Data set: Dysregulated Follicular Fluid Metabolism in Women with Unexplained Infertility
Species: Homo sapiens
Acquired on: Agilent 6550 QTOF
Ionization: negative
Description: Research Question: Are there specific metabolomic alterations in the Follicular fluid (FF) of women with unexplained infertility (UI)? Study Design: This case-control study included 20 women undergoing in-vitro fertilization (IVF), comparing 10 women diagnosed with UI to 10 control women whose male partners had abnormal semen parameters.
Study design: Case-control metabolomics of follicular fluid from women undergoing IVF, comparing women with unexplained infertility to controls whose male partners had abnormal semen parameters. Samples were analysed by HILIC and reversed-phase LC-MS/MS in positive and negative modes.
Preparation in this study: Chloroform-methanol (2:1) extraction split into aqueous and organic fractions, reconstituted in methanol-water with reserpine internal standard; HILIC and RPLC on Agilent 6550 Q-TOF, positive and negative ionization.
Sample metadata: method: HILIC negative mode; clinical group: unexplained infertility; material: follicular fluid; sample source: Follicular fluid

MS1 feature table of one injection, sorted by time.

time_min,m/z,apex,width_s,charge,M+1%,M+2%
17.35,457.1818,8.9e2,56,-,-,-
17.35,249.9707,8.3e2,25,-,-,-
17.35,655.4346,7.9e2,23,-,-,-
17.35,756.6549,7.8e2,13,-,-,-
17.35,697.4774,7.8e2,15,-,-,-
17.35,330.0811,7.7e2,23,-,-,-
17.35,309.0433,7.1e2,26,-,-,-
17.39,669.4501,2.2e3,31,1,51,-
17.39,321.2056,1.7e3,30,-,-,-
17.39,246.0527,1.4e3,34,-,-,-
17.39,190.9956,1.1e3,204,-,-,-
17.39,774.6646,8.1e2,13,-,-,-
17.39,967.5620,7.9e2,27,-,-,-
17.39,321.0725,7.7e2,37,-,-,-
17.39,712.6279,7.6e2,11,-,-,-
17.39,433.0599,7.0e2,26,-,-,-
17.39,234.9849,6.5e2,27,-,-,-
17.39,297.0221,6.1e2,16,-,-,-
17.39,714.6225,6.0e2,11,-,-,-
17.41,198.9504,1.6e3,46,-,-,-
17.41,801.5912,9.8e2,13,-,-,-
17.41,386.1470,9.2e2,32,-,-,-
17.41,270.0360,7.7e2,36,-,-,-
17.41,812.7084,6.5e2,16,-,-,-
17.41,829.6230,5.8e2,13,-,-,-
17.48,268.7960,8.2e2,24,-,-,-
17.48,836.7122,8.0e2,17,-,-,-
17.48,810.7013,6.5e2,14,-,-,-
17.48,266.7993,5.0e2,11,-,-,-
17.52,298.0311,1.1e3,164,-,-,-
17.52,341.1924,7.3e2,31,-,-,-
17.52,786.6969,6.9e2,22,-,-,-
17.52,170.0139,6.3e2,27,-,-,-
17.52,913.6946,5.5e2,7,-,-,-
17.52,742.6587,4.8e2,12,-,-,-
17.52,887.0263,4.7e2,15,-,-,-
17.57,889.6943,1.7e3,17,1,67,-
17.57,863.6706,5.3e2,11,-,-,-
17.58,944.8092,2.4e3,16,-,-,-
17.58,403.3003,1.3e3,33,-,-,-
17.58,918.7931,1.1e3,19,-,-,-
17.58,915.7086,9.9e2,15,1,73,-
17.58,547.0694,7.5e2,51,-,-,-
17.58,962.8201,4.6e2,9,-,-,-
17.60,932.8090,7.7e2,14,-,-,-
17.60,137.0213,7.1e2,14,-,-,-
17.60,831.0160,5.3e2,11,-,-,-
17.60,657.0166,4.7e2,11,-,-,-
17.60,768.6919,4.3e2,8,-,-,-
17.62,917.7237,1.5e3,17,1,55,-
17.62,342.0202,8.6e2,50,-,-,-
17.62,375.2699,7.9e2,21,-,-,-
17.62,867.7022,7.2e2,17,-,-,-
17.62,840.7364,6.3e2,9,-,-,-
17.62,637.0076,5.9e2,25,-,-,-
17.62,892.7769,5.5e2,7,-,-,-
17.63,945.8106,1.5e3,16,-,-,-
17.63,942.8009,8.5e2,16,1,71,-
17.63,923.8172,8.2e2,29,-,-,-
17.63,865.6890,7.8e2,11,-,-,-
17.63,919.7977,7.6e2,14,-,-,-
17.65,946.8220,2.9e3,20,1,61,68
17.65,115.9179,2.7e3,26,-,-,-
17.65,893.7203,2.6e3,21,-,-,-
17.65,938.8180,6.9e2,17,-,-,-
17.65,701.0139,6.9e2,5,-,-,-
17.65,721.0150,6.2e2,20,-,-,-
17.65,433.0649,5.2e2,19,-,-,-
17.65,683.0146,4.3e2,12,-,-,-
17.67,920.8003,1.7e3,27,-,-,-
17.67,147.0055,1.1e3,54,-,-,-
17.67,118.0271,1.0e3,39,-,-,-
17.67,934.8162,6.8e2,21,-,-,-
17.67,437.3382,6.5e2,23,-,-,-
17.67,281.2441,6.4e2,20,-,-,-
17.67,881.0267,6.1e2,7,-,-,-
17.67,791.0067,5.5e2,23,-,-,-
17.67,925.8139,5.4e2,7,-,-,-
17.67,954.8247,5.3e2,11,-,-,-
17.67,956.8246,4.8e2,10,-,-,-
17.68,109.0268,2.4e3,57,-,-,-
17.68,234.9168,1.7e3,17,-,-,-
17.68,894.7901,7.7e2,18,-,-,-
17.68,743.0148,5.7e2,12,-,-,-
17.68,495.0584,5.7e2,9,-,-,-
17.68,763.0152,5.6e2,23,-,-,-
17.68,191.0132,5.3e2,10,-,-,-
17.68,641.0124,5.1e2,10,-,-,-
17.68,811.0222,4.9e2,10,-,-,-
17.68,821.0157,4.5e2,8,-,-,-
17.73,172.9546,1.5e3,16,-,-,-
17.73,292.8863,1.5e3,12,-,-,-
17.73,919.7365,1.5e3,21,-,-,-
17.73,894.7245,1.4e3,21,1,70,-
17.73,922.8159,1.3e3,26,-,-,-
17.73,495.2963,9.7e2,176,-,-,-
17.73,283.0381,7.3e2,30,-,-,-
17.73,765.0178,6.7e2,14,-,-,-
17.73,214.9100,6.5e2,17,-,-,-
17.73,813.0135,6.4e2,21,-,-,-
17.73,651.0138,6.4e2,16,-,-,-
17.73,255.0421,6.1e2,14,-,-,-
17.73,589.0094,5.9e2,11,-,-,-
17.73,663.0103,5.5e2,14,-,-,-
17.73,747.0080,5.4e2,14,-,-,-
17.73,969.0356,4.9e2,10,-,-,-
17.73,683.5875,4.4e2,11,-,-,-
17.75,194.9020,1.7e3,70,-,-,-
17.75,208.9308,1.6e3,22,-,-,-
17.75,286.9077,1.4e3,20,-,-,-
17.75,921.8091,1.1e3,23,-,-,-
17.75,950.8378,1.0e3,23,1,57,71
17.75,233.9201,1.0e3,19,-,-,-
17.75,210.9277,9.1e2,25,-,-,-
17.75,921.7489,7.8e2,20,-,-,-
17.75,924.8195,7.1e2,22,-,-,-
17.75,689.0135,6.6e2,14,-,-,-
17.75,761.0200,6.2e2,11,-,-,-
17.75,966.8407,6.2e2,16,-,-,-
17.75,935.8210,4.5e2,13,-,-,-
17.75,603.4669,4.4e2,19,-,-,-
17.80,288.9033,8.4e2,18,-,-,-
17.80,327.1945,7.8e2,16,-,-,-
17.80,621.0043,6.3e2,8,-,-,-
17.80,323.0250,6.3e2,12,-,-,-
17.80,767.0079,6.0e2,13,-,-,-
17.80,873.0162,5.9e2,15,-,-,-
17.80,881.0181,5.8e2,35,-,-,-
17.80,940.8257,5.8e2,16,-,-,-
17.80,596.9900,5.7e2,22,-,-,-
17.80,351.0868,5.6e2,21,-,-,-
17.80,695.0112,5.5e2,32,-,-,-
17.80,665.0035,5.2e2,13,-,-,-
17.81,167.8331,2.6e3,149,-,-,-
17.81,578.9948,6.4e2,27,-,-,-
17.81,639.0057,6.3e2,16,-,-,-
17.81,703.0100,6.2e2,15,-,-,-
17.81,793.0083,5.7e2,19,-,-,-
17.81,964.8345,5.7e2,18,-,-,-
17.81,173.8248,5.6e2,11,-,-,-
17.81,759.0120,5.4e2,15,-,-,-
17.81,863.0257,5.3e2,14,-,-,-
17.81,885.0264,5.2e2,17,-,-,-
17.81,656.5691,5.2e2,14,-,-,-
17.85,237.0874,2.3e3,46,-,-,-
17.85,749.0148,7.6e2,16,-,-,-
17.85,847.0153,6.3e2,44,-,-,-
17.85,455.1666,5.8e2,20,-,-,-
17.85,803.0295,5.6e2,18,-,-,-
17.85,555.0018,4.6e2,17,-,-,-
17.87,617.0444,8.5e2,26,-,-,-
17.87,318.0570,7.5e2,19,-,-,-
17.87,859.0275,5.6e2,16,-,-,-
17.87,699.0198,5.5e2,16,-,-,-
17.87,472.1645,5.4e2,14,-,-,-
17.91,415.0511,1.1e3,167,-,-,-
17.91,465.2937,7.6e2,43,-,-,-
17.91,409.2649,6.2e2,34,-,-,-
17.91,823.0236,6.2e2,20,-,-,-
17.91,234.9848,6.1e2,20,-,-,-
17.91,907.0239,5.8e2,32,-,-,-
17.91,540.9944,4.9e2,16,-,-,-
17.91,486.9948,4.4e2,12,-,-,-
17.92,710.0911,1.4e3,205,-,-,-
17.92,637.0668,5.7e2,23,-,-,-
17.92,671.0061,5.3e2,11,-,-,-
17.94,142.9699,1.3e3,128,-,-,-
17.94,837.0105,6.7e2,38,-,-,-
17.94,827.0176,6.6e2,24,-,-,-
17.94,785.0042,6.3e2,26,-,-,-
17.94,891.0234,6.2e2,14,-,-,-
17.94,739.5265,6.0e2,12,-,-,-
17.94,933.0103,5.8e2,10,-,-,-
17.94,295.0464,5.6e2,28,-,-,-
17.94,110.8961,5.5e2,17,-,-,-
17.98,653.0086,6.5e2,18,-,-,-
17.98,607.0036,6.2e2,43,-,-,-
17.98,155.8621,5.8e2,18,-,-,-
17.98,973.0264,5.6e2,15,-,-,-
17.98,672.9978,5.6e2,15,-,-,-
17.98,963.0167,5.1e2,15,-,-,-
17.98,985.0155,4.9e2,23,-,-,-
18.00,905.0263,6.5e2,12,-,-,-
18.00,733.0084,6.2e2,16,-,-,-
18.00,989.0256,6.2e2,19,-,-,-
18.00,943.0202,5.8e2,39,-,-,-
18.00,997.0266,5.2e2,22,-,-,-
18.00,969.0216,5.2e2,12,-,-,-
18.00,949.0225,5.2e2,24,-,-,-
18.00,645.0023,5.2e2,7,-,-,-
18.05,140.9729,1.8e3,38,-,-,-
18.05,820.6141,1.2e3,160,-,-,-
18.05,431.0823,9.6e2,151,-,-,-
18.05,515.0549,8.7e2,42,-,-,-
18.05,384.1310,8.2e2,89,-,-,-
18.05,767.0147,7.9e2,11,-,-,-
18.05,720.9946,7.7e2,29,-,-,-
18.05,629.3776,7.1e2,43,-,-,-
18.05,215.0283,7.0e2,22,-,-,-
18.05,745.0031,6.7e2,12,-,-,-
18.05,435.0785,6.6e2,16,-,-,-
18.05,720.6025,6.2e2,38,-,-,-
18.05,885.0157,5.8e2,16,-,-,-
18.05,931.0131,5.3e2,18,-,-,-
18.05,528.9916,5.0e2,13,-,-,-
18.05,998.1088,4.4e2,16,-,-,-
18.06,818.6184,2.3e3,57,-,-,-
18.06,842.1299,1.4e3,236,-,-,-
18.06,802.1313,8.1e2,119,-,-,-
18.06,879.0088,6.4e2,29,-,-,-
18.06,665.0052,6.3e2,5,-,-,-
18.06,718.9972,6.2e2,27,-,-,-
18.06,947.0168,6.2e2,43,-,-,-
18.06,871.0183,6.1e2,36,-,-,-
18.06,590.9987,5.5e2,31,-,-,-
18.10,616.0542,2.0e3,228,-,-,-
18.10,707.0079,9.8e2,107,-,-,-
18.10,757.0030,8.1e2,58,-,-,-
18.10,771.0141,7.5e2,29,-,-,-
18.10,391.0900,7.1e2,41,-,-,-
18.10,819.5416,6.9e2,46,-,-,-
18.10,841.0135,6.9e2,73,-,-,-
18.10,719.0087,6.7e2,33,-,-,-
18.10,608.9857,6.7e2,19,-,-,-
18.10,781.0130,6.6e2,37,-,-,-
18.10,678.9913,5.8e2,11,-,-,-
18.10,953.0196,5.8e2,54,-,-,-
18.10,651.0075,4.8e2,9,-,-,-
18.12,689.0024,7.6e2,24,-,-,-
18.12,863.0171,7.6e2,61,-,-,-
18.12,622.9988,7.5e2,56,-,-,-
18.12,867.0071,6.8e2,27,-,-,-
18.12,779.0122,6.6e2,26,-,-,-
18.12,588.9911,6.5e2,13,-,-,-
18.12,742.5302,6.4e2,16,-,-,-
18.12,917.0177,6.3e2,27,-,-,-
18.12,683.0082,6.0e2,16,-,-,-
18.12,935.0174,5.9e2,9,-,-,-
18.12,573.0016,5.5e2,16,-,-,-
18.13,821.0140,7.6e2,23,-,-,-
18.13,733.0002,6.9e2,10,-,-,-
18.13,887.0110,6.5e2,27,-,-,-
18.13,697.0065,6.1e2,8,-,-,-
18.18,402.1251,1.7e3,35,-,-,-
18.18,796.5428,7.1e2,34,-,-,-
18.18,889.0174,7.1e2,28,-,-,-
18.18,277.0467,6.4e2,24,-,-,-
18.18,971.0329,6.1e2,20,-,-,-
18.18,829.1221,5.5e2,39,-,-,-
18.18,528.2137,5.2e2,26,-,-,-
18.20,753.0070,7.3e2,66,-,-,-
18.20,859.0144,6.6e2,24,-,-,-
18.20,879.0140,6.2e2,49,-,-,-
18.20,825.0146,6.1e2,29,-,-,-
18.20,765.0128,6.0e2,23,-,-,-
18.20,897.0162,6.0e2,23,-,-,-
18.20,891.0117,5.8e2,15,-,-,-
18.20,711.0956,5.3e2,13,-,-,-
18.24,820.5524,2.5e3,64,1,58,60
18.24,792.5224,2.4e3,72,-,-,-
18.24,123.9463,9.0e2,38,-,-,-
18.24,909.0257,8.1e2,48,-,-,-
18.24,795.5353,7.7e2,79,-,-,-
18.24,774.1444,7.4e2,77,-,-,-
18.24,791.0071,6.5e2,39,-,-,-
18.24,903.0235,6.2e2,69,-,-,-
18.24,564.9843,6.0e2,15,-,-,-
18.24,855.0246,6.0e2,13,-,-,-
18.24,655.0059,5.9e2,23,-,-,-
18.24,797.0086,5.9e2,31,-,-,-
18.26,735.0061,7.7e2,30,-,-,-
18.26,387.0939,7.2e2,29,-,-,-
18.26,751.0056,7.0e2,79,-,-,-
18.26,901.0131,6.6e2,43,-,-,-
18.26,867.0199,6.6e2,39,-,-,-
18.26,713.0044,6.4e2,19,-,-,-
18.26,805.0098,6.3e2,45,-,-,-
18.26,975.0254,6.3e2,25,-,-,-
18.26,510.9963,5.2e2,16,-,-,-
18.30,709.0821,2.7e3,202,-,-,-
18.30,828.1196,1.2e3,209,-,-,-
18.30,737.0035,7.9e2,47,-,-,-
18.30,487.0583,7.5e2,36,-,-,-
18.30,195.9723,6.8e2,49,-,-,-
18.30,685.0030,6.7e2,13,-,-,-
18.30,747.0107,6.5e2,43,-,-,-
18.30,921.0123,5.9e2,24,-,-,-
18.30,647.0009,5.8e2,27,-,-,-
18.30,679.0044,5.6e2,11,-,-,-
18.31,794.5313,1.8e3,80,-,-,-
18.31,343.0673,8.8e2,151,-,-,-
18.31,957.0189,6.8e2,34,-,-,-
18.31,442.0993,6.8e2,45,-,-,-
18.31,651.0086,6.4e2,25,-,-,-
18.31,741.0033,6.1e2,24,-,-,-
18.31,943.0081,5.9e2,12,-,-,-
18.33,793.5263,1.3e3,69,-,-,-
18.33,832.6330,1.2e3,93,1,70,-
18.33,818.5373,1.1e3,66,-,-,-
18.33,693.0014,8.2e2,78,-,-,-
18.33,724.0753,7.8e2,47,-,-,-
18.33,702.9989,7.6e2,36,-,-,-
18.33,664.0906,7.3e2,86,-,-,-
18.33,781.0076,7.0e2,8,-,-,-
18.33,883.0136,6.9e2,83,-,-,-
18.33,672.9922,6.6e2,12,-,-,-
18.33,816.5226,6.2e2,30,2,120,-
18.33,913.0157,6.2e2,24,-,-,-
18.33,528.9974,5.9e2,14,-,-,-
18.33,955.0204,5.7e2,31,-,-,-
18.33,455.1685,5.0e2,11,-,-,-
18.37,839.0104,8.5e2,43,-,-,-
18.37,849.0147,8.4e2,52,-,-,-
18.37,442.1347,7.4e2,38,-,-,-
18.37,897.0264,6.9e2,14,-,-,-
18.37,911.0138,6.4e2,15,-,-,-
18.37,605.0085,6.2e2,8,-,-,-
18.37,931.0284,5.7e2,19,-,-,-
18.39,735.4480,8.6e2,178,-,-,-
18.39,695.0084,7.6e2,14,-,-,-
18.39,365.0430,7.5e2,41,-,-,-
18.39,137.8889,7.4e2,30,-,-,-
18.39,831.0115,7.1e2,53,-,-,-
18.39,811.0060,7.0e2,43,-,-,-
18.39,881.0090,6.2e2,38,-,-,-
18.39,967.0268,5.8e2,56,-,-,-
18.39,697.0019,5.7e2,8,-,-,-
18.44,424.0892,7.6e2,31,-,-,-
18.44,717.0065,7.5e2,69,-,-,-
18.44,853.0150,7.2e2,52,-,-,-
18.44,383.1372,6.9e2,12,-,-,-
18.44,929.0226,6.6e2,99,-,-,-
18.44,937.0242,6.5e2,13,-,-,-
18.44,813.1371,6.5e2,79,-,-,-
18.44,843.0126,6.1e2,51,-,-,-
18.44,603.4685,6.0e2,24,-,-,-
18.44,891.0075,5.3e2,14,-,-,-
18.45,117.9257,1.2e3,169,-,-,-
18.45,439.2773,9.7e2,179,-,-,-
18.45,479.1679,8.4e2,146,-,-,-
18.45,781.0172,8.3e2,38,-,-,-
18.45,775.0131,7.8e2,15,-,-,-
18.45,845.0178,7.6e2,49,-,-,-
18.45,139.0017,7.6e2,15,-,-,-
18.45,827.0240,7.1e2,21,-,-,-
18.45,877.0338,6.6e2,23,-,-,-
18.45,893.0112,6.3e2,15,-,-,-
18.45,981.0169,5.9e2,12,-,-,-
18.45,961.0267,5.8e2,19,-,-,-
18.45,547.0689,5.7e2,9,-,-,-
18.45,908.6097,5.3e2,15,-,-,-
18.49,827.1156,2.2e3,239,-,-,-
18.49,290.0600,9.8e2,53,-,-,-
18.49,683.0001,7.7e2,22,-,-,-
18.49,721.0087,7.7e2,26,-,-,-
18.49,915.0164,6.9e2,22,-,-,-
18.49,738.9912,6.4e2,14,-,-,-
18.49,637.0016,6.3e2,7,-,-,-
18.49,745.0132,6.2e2,13,-,-,-
18.49,401.0764,6.0e2,16,-,-,-
18.49,544.9963,5.8e2,12,-,-,-
18.49,375.0965,5.7e2,27,-,-,-
18.51,327.1982,1.3e3,67,-,-,-
18.51,841.1319,1.1e3,220,-,-,-
18.51,701.0022,8.2e2,37,-,-,-
18.51,796.5390,7.9e2,15,-,-,-
18.51,925.0200,7.4e2,62,-,-,-
18.51,855.0137,7.0e2,23,-,-,-
18.51,342.0202,6.9e2,29,-,-,-
18.51,903.0089,6.8e2,24,-,-,-
18.51,844.5551,6.7e2,46,-,-,-
18.51,690.9973,6.5e2,39,-,-,-
18.51,985.0230,6.3e2,29,-,-,-
18.51,859.0264,6.2e2,9,-,-,-
18.51,664.9968,6.1e2,8,-,-,-
18.51,993.0218,5.7e2,17,-,-,-
18.52,171.8279,1.8e3,170,-,-,-
18.52,307.0313,1.4e3,207,-,-,-
18.52,318.0899,8.3e2,55,-,-,-
18.52,862.6452,7.9e2,70,1,82,91
18.52,687.0064,7.7e2,49,-,-,-
18.52,829.0141,7.5e2,50,-,-,-
18.52,752.9962,7.4e2,18,-,-,-
18.52,789.0051,7.0e2,77,-,-,-
18.52,809.0018,5.9e2,14,-,-,-
18.52,797.6438,5.0e2,18,-,-,-
18.57,327.0198,1.4e3,85,-,-,-
18.57,327.1937,1.3e3,15,-,-,-
18.57,283.0405,8.1e2,88,-,-,-
18.57,689.0064,8.1e2,91,-,-,-
18.57,387.0977,8.1e2,59,-,-,-
18.57,360.0980,7.5e2,16,-,-,-
18.57,769.0076,7.5e2,45,-,-,-
18.57,773.5614,7.5e2,53,-,-,-
18.57,767.0093,7.4e2,20,-,-,-
18.57,772.9984,7.2e2,35,-,-,-
18.57,744.9998,7.1e2,23,-,-,-
18.57,543.0024,6.8e2,14,-,-,-
18.57,442.0630,6.7e2,13,-,-,-
18.57,669.0113,6.6e2,13,-,-,-
